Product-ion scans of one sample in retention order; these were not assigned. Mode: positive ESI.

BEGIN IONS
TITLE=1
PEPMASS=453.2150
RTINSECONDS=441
136.1115 143
157.1084 143
187.1365 410
189.1305 143
222.1122 150
235.1677 245
275.1844 158
278.0819 245
291.1713 150
297.1799 146
319.2454 227
353.1949 165
367.1712 146
371.2750 143
393.1881 165
393.2073 161
436.2143 325
453.2126 999
END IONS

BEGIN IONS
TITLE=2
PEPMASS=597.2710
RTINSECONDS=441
99.0489 358
141.0728 867
211.0909 444
237.1084 322
261.0474 315
261.1260 394
355.1927 337
409.1687 519
409.1864 999
427.0435 315
427.2128 294
437.2014 802
437.2193 534
445.2907 380
453.2383 516
466.3571 337
480.7276 996
505.3060 294
END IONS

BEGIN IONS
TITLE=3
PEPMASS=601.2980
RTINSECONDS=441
77.0464 302
89.0612 287
169.1057 280
279.2284 920
289.1459 539
307.2056 273
376.1915 287
388.7274 999
414.6953 273
431.3085 582
453.2649 316
542.2214 438
564.3104 331
572.8208 398
581.3094 316
584.1779 287
584.3494 273
592.2859 324
END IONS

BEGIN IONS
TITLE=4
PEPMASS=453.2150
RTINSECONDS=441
156.0967 427
156.1130 393
170.0786 350
176.1620 495
190.0694 419
195.0654 342
207.1419 666
213.0930 478
236.1374 359
247.0949 393
279.0236 444
367.1757 376
368.1444 342
369.1524 367
376.2109 512
380.1129 999
407.2470 350
435.3241 349
END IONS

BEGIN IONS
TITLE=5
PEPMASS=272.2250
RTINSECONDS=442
91.0518 587
93.0700 340
104.0716 473
104.0781 679
131.0851 371
137.0944 391
145.0690 422
146.0990 865
160.0886 381
163.1272 360
172.1213 381
173.1426 319
186.1232 381
198.1072 453
201.0703 999
216.0754 535
228.1828 381
242.2015 371
END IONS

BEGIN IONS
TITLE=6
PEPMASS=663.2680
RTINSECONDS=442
176.0325 376
237.0580 435
240.1499 376
277.0756 470
333.2642 399
455.2372 376
493.1660 999
546.3517 411
582.2751 529
594.8146 435
599.2930 435
628.3747 435
635.2921 588
638.3576 399
645.3422 493
646.2493 940
655.8016 388
658.7411 493
END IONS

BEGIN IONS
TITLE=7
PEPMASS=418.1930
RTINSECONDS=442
80.0303 556
107.0526 721
125.0686 999
135.0507 973
145.0045 556
147.0413 481
218.1228 481
242.1467 802
276.1393 936
294.8246 569
315.1702 607
346.2118 854
347.2084 518
349.1396 614
383.1820 468
400.2506 620
401.2412 481
418.1952 454
END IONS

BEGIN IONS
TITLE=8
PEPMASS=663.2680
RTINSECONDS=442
132.0665 8
156.0794 9
207.0600 10
209.0737 21
258.0529 12
353.7277 10
371.2440 9
422.1911 13
462.1981 9
477.7934 24
522.3032 12
553.7408 10
584.2058 9
611.2836 12
633.3588 9
646.3901 21
658.6839 13
663.2779 999
END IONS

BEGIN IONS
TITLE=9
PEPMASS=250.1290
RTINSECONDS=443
149.0280 52
220.1147 80
221.1223 102
222.1330 219
234.1314 96
235.1369 999
236.1419 101
END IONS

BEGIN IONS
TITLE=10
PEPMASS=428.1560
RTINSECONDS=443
118.0693 173
119.0681 131
119.0843 249
120.0834 125
146.0583 999
149.0233 118
175.1199 134
202.0835 112
223.1054 125
224.1351 140
227.1423 161
265.1272 152
277.1489 118
282.1118 304
353.2072 155
387.1616 231
388.1613 144
419.3929 146
END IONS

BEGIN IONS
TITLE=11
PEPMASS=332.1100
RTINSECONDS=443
77.0446 444
85.0267 311
90.9981 377
136.0707 278
161.0193 366
175.0872 422
182.0856 999
194.9995 278
198.0970 300
204.9944 943
219.0986 577
219.1334 322
248.1780 333
248.9686 289
261.1542 544
263.1054 289
264.0580 366
315.2129 366
END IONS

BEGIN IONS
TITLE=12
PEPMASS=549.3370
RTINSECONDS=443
221.1320 712
229.0473 999
236.1605 457
237.1202 606
283.1230 702
322.1982 659
343.1893 553
376.1488 840
385.0881 627
390.2601 436
408.2415 436
427.1806 893
478.5367 478
495.3096 574
502.2542 468
503.3003 415
515.2664 425
528.7917 447
END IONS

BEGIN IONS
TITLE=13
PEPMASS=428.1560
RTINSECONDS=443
103.0607 172
113.0691 218
133.0693 289
136.0801 197
146.0612 999
154.0984 638
162.1017 197
199.1214 248
200.2025 446
221.0514 182
227.1423 172
233.1143 192
299.1431 309
336.1704 582
341.0808 213
369.1525 218
381.6754 172
387.1601 344
END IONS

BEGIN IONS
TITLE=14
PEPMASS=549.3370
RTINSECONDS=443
112.0838 368
135.0608 715
145.1062 452
165.1023 442
170.1088 999
229.0510 978
251.1563 515
271.1854 505
297.2244 379
309.1919 379
310.2130 400
370.2571 368
429.2272 473
450.2450 379
465.2399 631
472.2527 400
490.1607 379
532.3345 442
END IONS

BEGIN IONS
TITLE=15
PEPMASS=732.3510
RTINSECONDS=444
116.0717 127
146.0648 197
169.0883 70
215.0862 109
222.1512 88
233.0958 94
247.1072 77
323.1375 124
350.1553 175
396.1541 999
396.1748 247
511.2272 177
571.3038 98
589.2930 149
599.2742 82
617.3058 76
618.3058 101
706.5428 81
END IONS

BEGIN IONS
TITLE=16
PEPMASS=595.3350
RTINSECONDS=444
135.0841 652
177.0927 473
315.0839 399
322.1639 399
422.2615 478
424.1290 399
436.2621 662
482.2550 494
482.2772 999
494.2095 378
496.2619 662
496.2908 852
529.2932 536
535.3478 731
549.2347 389
555.2908 473
573.6434 410
587.3108 494
END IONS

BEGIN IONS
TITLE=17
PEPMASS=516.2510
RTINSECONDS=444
197.1155 250
207.0695 354
207.1596 395
321.0652 279
372.1753 261
391.1221 604
395.1554 244
408.7953 999
436.3052 302
455.2060 302
457.2258 267
458.2365 279
471.2316 366
485.7638 285
487.2621 710
499.2320 314
499.2724 261
499.3098 279
END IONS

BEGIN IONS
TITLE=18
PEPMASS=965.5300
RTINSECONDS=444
424.1556 18
516.6298 12
637.6673 14
649.2027 12
672.7209 28
700.2217 23
712.3266 12
736.2472 15
762.2943 16
792.7582 13
916.8184 12
919.1935 13
926.3738 18
926.4111 14
939.5626 18
940.0408 17
947.3171 12
965.5241 999
END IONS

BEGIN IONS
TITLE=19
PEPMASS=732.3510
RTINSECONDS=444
116.0730 190
136.0781 85
205.1016 119
233.1024 72
353.1389 94
368.2108 110
396.1563 999
397.1547 110
399.1623 130
405.2771 99
427.2365 83
454.2382 264
472.2402 87
511.2230 157
634.3142 85
669.0624 101
687.3252 99
706.8699 87
END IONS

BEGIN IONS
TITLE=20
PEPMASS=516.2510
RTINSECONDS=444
208.1055 669
247.1373 824
349.1206 563
352.1836 378
368.2983 446
376.1783 446
388.1947 679
403.1474 398
416.1890 582
444.3107 427
445.2818 466
455.2384 427
465.0330 398
487.2463 393
487.7444 543
499.2282 563
499.3477 514
500.3497 999
END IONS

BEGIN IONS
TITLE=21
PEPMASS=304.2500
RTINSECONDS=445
88.0726 48
91.0587 51
105.0363 58
129.0761 51
133.1050 83
135.0886 51
149.0189 49
149.0252 47
181.1030 54
203.1140 54
204.9915 49
205.1380 68
230.1527 51
231.1075 46
256.2659 999
257.2668 139
261.1597 65
286.1917 62
END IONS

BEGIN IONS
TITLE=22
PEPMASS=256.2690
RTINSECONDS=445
91.0567 317
105.0386 240
109.1113 292
128.0773 328
131.0848 240
156.0816 203
157.0893 208
158.0850 276
158.0965 213
183.0796 338
184.1110 728
185.1190 229
200.1441 198
200.1623 219
212.1472 520
213.1465 999
214.1527 208
227.1709 295
END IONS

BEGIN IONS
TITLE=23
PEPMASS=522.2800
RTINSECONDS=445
79.0585 500
173.1378 597
207.0715 441
209.0486 548
234.1241 816
255.0712 609
273.1525 536
286.1924 451
302.1241 512
315.1346 573
346.1548 548
365.3082 999
387.0557 439
419.6677 487
423.1953 695
451.3021 475
491.2702 536
497.1476 524
END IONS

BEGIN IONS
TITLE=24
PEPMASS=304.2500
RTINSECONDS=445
88.0776 175
127.0836 59
142.0788 56
172.0389 77
173.0633 61
176.1075 65
178.0865 56
185.1000 59
188.0618 59
204.9895 66
221.1263 61
245.1033 90
256.2556 297
256.2692 999
257.2616 103
263.1392 67
263.1610 63
275.0949 59
END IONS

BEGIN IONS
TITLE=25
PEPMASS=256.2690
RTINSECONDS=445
86.0650 187
110.0959 183
122.0772 183
143.0920 235
157.0958 263
158.1071 274
170.1017 379
179.0306 255
184.1151 508
185.1208 700
185.1279 230
199.1379 999
205.1225 221
211.0763 202
213.1579 670
214.1561 341
227.1635 187
227.1718 351
END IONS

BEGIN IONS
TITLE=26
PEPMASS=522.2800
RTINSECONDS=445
91.0589 597
174.0687 558
209.1652 661
235.1422 480
251.1234 584
253.1071 934
279.1674 558
293.1728 610
351.1803 934
370.6816 882
381.1253 999
391.2081 675
421.2126 687
466.2077 519
476.2300 584
481.2216 752
482.1907 519
482.2497 635
END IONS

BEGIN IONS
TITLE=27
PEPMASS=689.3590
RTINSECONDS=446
213.1397 269
242.0871 451
275.0948 413
298.1182 442
327.2248 307
367.1712 403
391.1337 317
421.1992 999
485.2006 269
514.0795 269
545.1455 288
572.1105 346
577.2392 298
580.8500 326
596.2868 278
608.7368 269
649.2519 490
656.3615 624
END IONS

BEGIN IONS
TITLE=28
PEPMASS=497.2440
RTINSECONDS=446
99.1004 892
119.0515 606
146.0721 981
174.9820 660
181.1072 642
202.1732 642
215.1290 838
232.0972 606
262.0683 606
276.0901 624
277.1179 696
314.2008 803
322.7496 731
346.1862 910
379.2552 999
451.0757 981
451.1016 785
470.0211 660
END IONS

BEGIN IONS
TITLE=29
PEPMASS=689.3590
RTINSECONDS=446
124.1162 411
146.0632 780
213.0772 465
229.1049 424
239.2023 520
255.1128 931
326.1949 616
361.2479 438
371.1067 465
406.2899 575
499.1300 479
518.0038 999
519.9996 588
548.8220 493
555.3370 547
590.8074 794
629.3199 452
667.3542 739
END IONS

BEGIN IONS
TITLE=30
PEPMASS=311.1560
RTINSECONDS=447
91.0563 106
111.0419 52
111.0487 54
153.0570 119
181.0490 48
181.1239 134
191.1093 62
209.1186 999
210.1284 52
219.1055 56
233.1600 46
237.1156 41
END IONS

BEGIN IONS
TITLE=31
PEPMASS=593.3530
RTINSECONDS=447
149.0277 358
162.1307 578
225.0812 536
245.1270 337
281.0687 410
304.2238 347
306.2079 368
379.7108 463
398.2383 358
432.1819 999
432.3047 379
455.3189 347
548.3071 389
554.1911 547
557.3537 431
576.2239 389
576.2969 494
582.2158 421
END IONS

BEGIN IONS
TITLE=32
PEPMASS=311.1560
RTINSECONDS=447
91.0553 92
93.0782 55
111.0443 46
125.0585 42
135.1159 54
141.0919 43
145.1108 66
153.0569 272
163.0877 59
163.1127 50
181.0532 53
181.1242 45
191.1113 153
205.1656 42
209.1194 999
210.1237 43
237.1161 103
257.2352 46
END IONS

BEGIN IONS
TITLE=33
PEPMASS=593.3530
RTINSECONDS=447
145.0611 577
149.1080 348
149.1226 349
150.0322 501
150.0931 392
215.0420 359
217.1335 457
281.1804 338
323.1881 414
466.2422 381
470.2216 403
494.2620 468
512.0668 436
517.9126 446
547.3230 436
549.2556 523
556.3377 436
593.3478 999
END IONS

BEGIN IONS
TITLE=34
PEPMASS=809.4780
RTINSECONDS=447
274.1531 40
340.2563 55
374.2165 110
411.2126 47
427.1715 41
435.3365 31
459.2789 53
535.2566 38
539.2913 43
558.2704 42
607.7881 46
616.1844 38
689.3212 45
770.9203 33
771.9006 45
789.8392 34
791.4869 43
809.4828 999
END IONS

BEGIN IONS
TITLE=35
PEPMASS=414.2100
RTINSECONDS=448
97.1045 62
106.0799 73
159.1281 65
215.1107 62
233.1199 62
239.1810 79
247.0865 63
253.2245 86
264.1554 176
278.1781 85
306.2158 97
332.1747 93
332.2687 153
368.1859 102
373.1439 948
374.1450 69
378.2630 999
379.2694 376
END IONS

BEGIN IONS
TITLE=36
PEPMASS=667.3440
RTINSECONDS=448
154.0182 383
200.1124 478
245.1019 319
255.7827 361
257.1563 372
265.1105 414
265.1249 383
341.1315 446
343.1924 999
381.1501 425
444.1934 361
451.3078 500
452.1458 446
469.2448 329
475.1013 531
585.2538 468
622.2835 627
657.3796 393
END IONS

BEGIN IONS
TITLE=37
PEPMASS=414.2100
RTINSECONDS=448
225.0929 115
249.1371 44
264.1623 284
271.0312 47
298.0473 88
357.0848 44
373.1442 999
373.2072 52
374.1455 137
374.1700 49
378.2428 108
378.2635 659
379.2556 51
379.2724 71
398.3031 44
END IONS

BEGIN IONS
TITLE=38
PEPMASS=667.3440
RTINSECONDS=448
120.0860 479
163.0830 317
165.0586 528
191.1516 333
230.0552 244
373.0995 292
414.1021 325
438.6689 276
515.8003 341
545.1409 301
569.3970 487
575.3555 999
587.8047 317
600.1788 317
641.3669 276
649.3291 585
650.2929 414
659.2899 301
END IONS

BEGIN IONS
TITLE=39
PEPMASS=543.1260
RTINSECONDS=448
129.0943 515
147.1150 890
161.1161 764
169.0875 515
203.1156 687
255.0978 484
279.1264 624
292.1637 453
305.0916 718
346.2841 890
349.2439 453
371.2762 453
426.2824 999
430.2390 640
432.7750 999
461.2664 640
502.2481 500
525.3354 671
END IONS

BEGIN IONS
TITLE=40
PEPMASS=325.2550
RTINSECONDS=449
83.0908 128
98.9841 116
100.1158 147
105.0659 68
107.0900 72
109.1030 50
110.0921 64
124.1155 58
138.1298 128
163.1482 101
164.1479 60
180.1699 382
180.1785 801
181.1765 99
208.1739 999
209.1687 104
251.1318 72
297.2898 60
END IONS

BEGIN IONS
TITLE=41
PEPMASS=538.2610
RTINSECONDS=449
220.1134 296
318.2098 359
327.1330 323
329.1796 421
339.2050 350
376.0186 368
436.3332 654
438.3026 672
446.8527 386
448.1445 448
479.3830 305
509.2745 399
509.7610 341
509.7903 538
510.3766 395
521.2241 305
529.3038 999
529.7698 531
END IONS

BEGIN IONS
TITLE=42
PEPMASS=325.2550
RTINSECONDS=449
97.0737 79
98.9863 112
107.0852 76
128.1011 67
138.1251 86
164.1529 123
173.1300 71
180.1740 552
181.1767 219
195.1445 120
205.0920 122
208.1711 999
208.1880 159
209.1682 96
209.1779 196
209.1883 231
226.1745 104
244.0618 86
END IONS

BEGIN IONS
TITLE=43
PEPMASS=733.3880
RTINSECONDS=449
175.0989 21
255.1375 28
275.2167 35
322.1824 26
333.1519 22
333.2158 22
385.1360 22
441.2876 25
475.2784 34
502.2170 26
531.0312 25
618.7609 22
643.2607 32
656.3965 28
687.3361 28
698.5426 35
717.2161 23
733.3986 999
END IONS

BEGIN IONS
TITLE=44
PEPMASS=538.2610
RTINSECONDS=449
98.0258 999
136.0849 594
189.1754 634
207.1062 567
265.1078 526
267.1238 702
302.6996 850
321.7486 553
322.2520 580
325.1353 729
450.3065 500
497.1915 715
498.1280 783
498.2684 837
509.7464 660
509.7658 731
529.2652 986
529.7703 837
END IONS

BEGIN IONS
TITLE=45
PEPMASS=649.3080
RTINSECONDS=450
146.0592 399
146.0688 100
182.0811 47
194.1577 141
219.1148 108
222.1482 130
247.1089 999
248.1126 90
265.1219 82
282.1138 71
283.1293 144
367.1989 53
383.1615 80
384.1694 40
428.1821 280
429.1814 41
429.2003 57
649.3061 67
END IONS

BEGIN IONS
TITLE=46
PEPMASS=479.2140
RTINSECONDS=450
107.0830 121
161.1362 149
193.0685 139
199.1310 160
202.0878 167
220.1425 117
267.1111 128
308.1487 999
308.1655 380
345.1713 153
351.2118 302
351.2255 132
385.3877 128
401.2302 142
435.2115 160
439.1797 128
457.2133 142
461.2831 132
END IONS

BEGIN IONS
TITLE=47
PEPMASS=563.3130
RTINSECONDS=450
130.1290 167
177.1217 109
184.0750 143
187.1169 146
215.1474 103
283.1422 127
299.2118 249
318.2130 106
345.1860 114
403.8459 106
439.2786 162
461.3407 106
473.8990 111
503.3044 127
503.3419 109
504.2123 117
543.2811 106
563.3088 999
END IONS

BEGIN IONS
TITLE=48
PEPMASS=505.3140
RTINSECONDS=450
100.0547 999
147.1156 360
165.0602 330
223.1000 379
228.1629 500
245.1631 330
281.1344 430
322.2640 400
360.1393 409
391.1830 400
402.2492 409
421.1770 530
422.2780 330
438.2569 409
461.3345 539
469.2197 400
470.2886 530
487.3489 469
END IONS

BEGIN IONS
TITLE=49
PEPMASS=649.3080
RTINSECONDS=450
146.0604 384
194.1548 114
219.1150 69
222.1513 115
247.1080 999
248.1084 80
282.1134 67
283.1307 70
383.1584 87
410.1685 51
428.1828 286
429.1861 52
631.3247 43
649.3051 53
END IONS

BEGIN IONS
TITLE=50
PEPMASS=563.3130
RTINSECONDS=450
109.1030 999
110.0727 578
121.1093 771
177.1460 596
179.0692 508
202.1085 578
209.1257 508
223.1014 526
243.1625 526
265.1049 578
306.1323 894
376.2079 753
434.2988 631
446.2575 649
451.2715 911
503.6612 876
505.3341 543
519.3425 631
END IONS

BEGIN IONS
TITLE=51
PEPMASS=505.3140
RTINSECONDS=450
109.0679 637
151.1171 492
155.0107 536
221.1149 767
282.1600 550
317.2210 622
350.1265 999
363.0200 622
377.2484 738
404.3343 594
424.9478 608
431.1713 637
441.2945 912
445.2763 550
455.1356 681
459.2143 724
488.2611 825
489.2642 507
END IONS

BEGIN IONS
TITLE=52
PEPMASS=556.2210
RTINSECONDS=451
118.0695 161
120.0705 109
146.0605 999
264.1316 108
274.1142 249
274.1248 209
302.2257 134
336.1805 185
341.1928 134
354.2449 126
364.1738 132
371.1684 145
376.1634 121
393.1878 174
437.1810 117
497.2601 150
539.2185 159
548.3063 117
END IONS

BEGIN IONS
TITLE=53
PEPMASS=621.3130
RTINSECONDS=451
146.0644 137
170.1607 102
198.1474 110
243.1119 230
259.0968 114
259.1133 618
259.1373 113
279.1319 999
280.1384 228
300.2174 121
343.1957 236
343.2104 280
367.1684 153
379.1732 247
396.1967 251
397.1995 121
593.3412 117
621.3145 409
END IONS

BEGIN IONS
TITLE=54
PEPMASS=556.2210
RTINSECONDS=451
87.0499 510
118.0638 494
118.0708 937
146.0564 558
236.1064 364
254.1180 372
274.1135 707
274.1254 999
283.1300 461
301.0806 526
357.2362 396
409.2046 372
437.1748 665
437.1885 542
472.2260 574
510.2375 396
516.2777 388
548.2799 639
END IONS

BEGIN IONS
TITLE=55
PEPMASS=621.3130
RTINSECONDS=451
146.0645 229
242.1177 126
243.1061 149
243.1200 183
259.1055 237
259.1469 167
279.1353 999
280.1433 136
330.2193 170
343.2042 257
343.2250 136
367.1626 126
396.1923 127
397.1884 173
424.1871 324
430.2103 129
482.8240 185
621.3186 594
END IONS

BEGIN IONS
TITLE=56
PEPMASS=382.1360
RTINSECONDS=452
133.1045 467
147.1288 571
171.0766 376
179.1062 370
181.0486 402
189.0905 817
190.0928 687
211.1471 532
244.1500 882
272.2053 480
278.2191 363
278.2623 415
281.0583 558
283.1297 999
297.1112 830
341.1556 506
342.1812 363
365.2737 454
END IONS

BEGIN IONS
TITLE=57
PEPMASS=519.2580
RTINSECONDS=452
156.9859 352
183.1191 384
187.0809 937
229.1154 607
251.0905 999
260.1141 714
272.1511 415
283.0604 820
291.1435 681
304.1980 394
319.1992 533
348.6785 447
372.2805 692
392.2055 373
455.2850 522
462.2166 394
479.1408 660
501.2740 458
END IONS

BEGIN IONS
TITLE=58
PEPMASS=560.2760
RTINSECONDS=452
72.0891 999
185.0837 391
197.0958 391
213.1194 618
231.1333 381
355.0638 381
361.1346 525
387.2296 391
387.8036 463
389.1523 412
408.1714 432
437.2464 422
488.2996 566
519.2822 535
531.2707 999
551.3026 474
551.7964 391
552.2905 453
END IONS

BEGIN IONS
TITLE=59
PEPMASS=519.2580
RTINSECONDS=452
133.1077 143
165.0989 117
235.1670 128
236.1398 99
241.1060 104
273.0864 117
297.1971 198
348.1939 138
352.2163 89
358.3164 130
398.2870 99
415.2688 94
448.2932 136
460.3894 164
475.1866 120
502.2010 97
502.2886 180
519.2585 999
END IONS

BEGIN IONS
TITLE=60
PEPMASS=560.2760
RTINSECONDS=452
98.9884 472
101.0630 417
117.0735 439
125.0953 681
151.1180 395
245.1462 571
254.1874 384
261.1243 758
296.2476 373
346.1739 999
359.1894 439
374.7419 692
387.2383 538
438.2658 955
503.2935 549
515.2618 516
531.2823 579
542.3915 549
END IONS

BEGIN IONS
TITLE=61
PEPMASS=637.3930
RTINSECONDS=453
118.0898 362
282.0821 647
317.2088 409
320.2015 466
322.2006 362
426.1402 637
475.7946 314
520.2227 419
537.1366 314
541.2532 571
554.3023 390
566.9273 324
579.2482 400
579.3449 523
583.4018 428
584.1209 504
593.2597 999
619.2990 980
END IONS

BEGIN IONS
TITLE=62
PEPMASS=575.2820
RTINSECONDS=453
97.0349 252
123.0778 132
149.0940 147
220.1069 139
309.1759 207
311.3198 128
336.1864 124
340.1599 132
367.1788 143
387.2107 169
412.2263 143
431.2705 132
450.2379 135
461.7723 260
517.2342 166
536.2711 128
557.2289 150
575.2806 999
END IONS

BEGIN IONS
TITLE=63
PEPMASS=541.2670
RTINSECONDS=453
59.0519 189
72.0826 245
112.0925 173
128.0708 240
202.1824 184
208.1061 240
229.0387 209
239.1285 173
241.1065 219
274.1393 158
404.1960 336
431.2617 265
441.8020 403
442.8102 168
446.0619 306
475.2237 173
534.2226 235
541.2593 999
END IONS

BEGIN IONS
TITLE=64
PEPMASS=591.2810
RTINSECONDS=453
89.0625 656
161.0672 640
166.0952 718
197.1327 656
265.1151 686
275.1687 812
281.7066 812
333.1588 593
355.2032 702
367.1817 749
406.2141 827
418.2335 780
437.2379 890
458.2676 749
482.0969 749
530.4550 624
531.3005 640
531.3190 999
END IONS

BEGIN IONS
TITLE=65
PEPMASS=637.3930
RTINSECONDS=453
85.0720 333
105.0703 585
117.0733 321
140.1429 425
263.1031 849
313.2472 333
337.0592 413
360.1704 333
427.7635 574
434.0512 528
453.1820 390
456.2664 631
464.6708 654
476.2671 333
477.2629 344
593.2553 999
597.2961 413
623.9310 402
END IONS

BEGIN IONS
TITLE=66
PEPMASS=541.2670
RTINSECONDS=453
111.1039 564
153.0653 622
192.1507 637
201.1294 796
233.1173 651
268.1292 724
271.1486 825
286.1472 608
319.1255 622
342.1817 608
353.1577 999
360.2502 680
371.2032 952
400.2524 898
423.1897 666
481.2632 825
506.2176 927
521.6139 680
END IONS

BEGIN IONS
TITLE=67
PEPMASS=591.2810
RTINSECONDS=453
98.1020 213
119.0759 242
137.1014 264
177.1252 213
203.1169 264
239.1347 264
259.2159 213
263.1237 323
275.1928 478
331.0911 220
339.1200 242
444.2585 316
503.1586 434
505.2500 228
529.2724 455
545.2686 999
545.3324 294
582.7515 279
END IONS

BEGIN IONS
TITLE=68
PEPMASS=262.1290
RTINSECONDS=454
65.0416 83
81.0719 120
115.0006 66
117.0707 76
121.0014 120
129.0619 73
133.0635 64
139.0568 90
171.1185 64
180.0763 95
191.0788 999
206.1087 90
232.1154 224
234.1398 68
246.1261 103
247.1284 100
247.1410 95
258.1170 66
END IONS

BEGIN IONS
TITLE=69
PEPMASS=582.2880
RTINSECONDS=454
95.0927 201
221.1290 249
229.0504 364
285.0724 216
393.1826 268
395.2068 307
438.6565 288
520.1904 187
521.2711 172
541.2864 196
543.1294 662
543.1520 680
547.3222 249
553.2848 292
553.8026 254
559.8239 230
573.3010 249
582.2820 999
END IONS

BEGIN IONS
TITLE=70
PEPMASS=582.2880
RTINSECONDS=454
100.0395 199
219.1407 217
232.2545 223
287.2252 271
353.1670 368
353.2349 320
442.3149 404
484.1097 223
520.2396 241
533.0256 247
533.7559 241
536.2751 289
543.1552 957
549.2070 211
553.3083 392
573.3141 518
574.8268 259
582.2802 999
END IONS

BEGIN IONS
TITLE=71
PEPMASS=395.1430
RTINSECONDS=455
105.0654 508
107.0886 491
148.0709 559
149.0334 965
177.1322 813
213.1270 525
227.1367 576
265.0798 627
273.2034 711
281.1091 593
296.2026 999
314.1833 542
337.1899 711
349.2412 508
350.2471 677
354.1966 948
378.1350 576
378.2610 643
END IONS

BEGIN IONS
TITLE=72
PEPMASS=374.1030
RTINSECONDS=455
69.0700 476
110.0698 407
121.1053 549
155.0962 732
161.1361 706
199.0815 546
223.1364 558
224.1491 511
235.1362 488
239.0813 360
241.1181 372
244.1078 430
264.1172 465
282.1502 383
314.2188 999
330.1912 500
333.1620 546
333.2086 767
END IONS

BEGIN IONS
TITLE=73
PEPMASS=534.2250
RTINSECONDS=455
97.0701 192
120.0779 182
162.0804 273
232.1593 206
237.1681 197
261.0417 187
275.1484 216
290.1123 312
300.1496 230
311.1193 269
318.2881 192
347.1719 216
410.3216 999
410.3396 463
411.3356 374
424.7837 288
471.3665 192
516.3361 288
END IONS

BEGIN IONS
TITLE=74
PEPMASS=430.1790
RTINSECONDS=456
118.0657 362
133.0759 371
135.0812 424
165.1714 416
189.0959 354
200.1493 442
205.1204 424
207.1502 354
271.1408 460
285.1567 539
291.6801 354
303.0810 389
306.9869 636
340.1853 999
348.1693 548
358.1982 504
370.2377 380
389.1954 389
END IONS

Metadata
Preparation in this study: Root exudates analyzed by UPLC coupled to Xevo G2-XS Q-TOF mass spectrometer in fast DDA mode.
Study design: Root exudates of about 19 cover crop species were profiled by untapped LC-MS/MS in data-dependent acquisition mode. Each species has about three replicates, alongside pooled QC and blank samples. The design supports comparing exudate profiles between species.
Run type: pooled QC
Project: CoverCrop RootExudates LCMS/MS DDA
Tags: cover crops
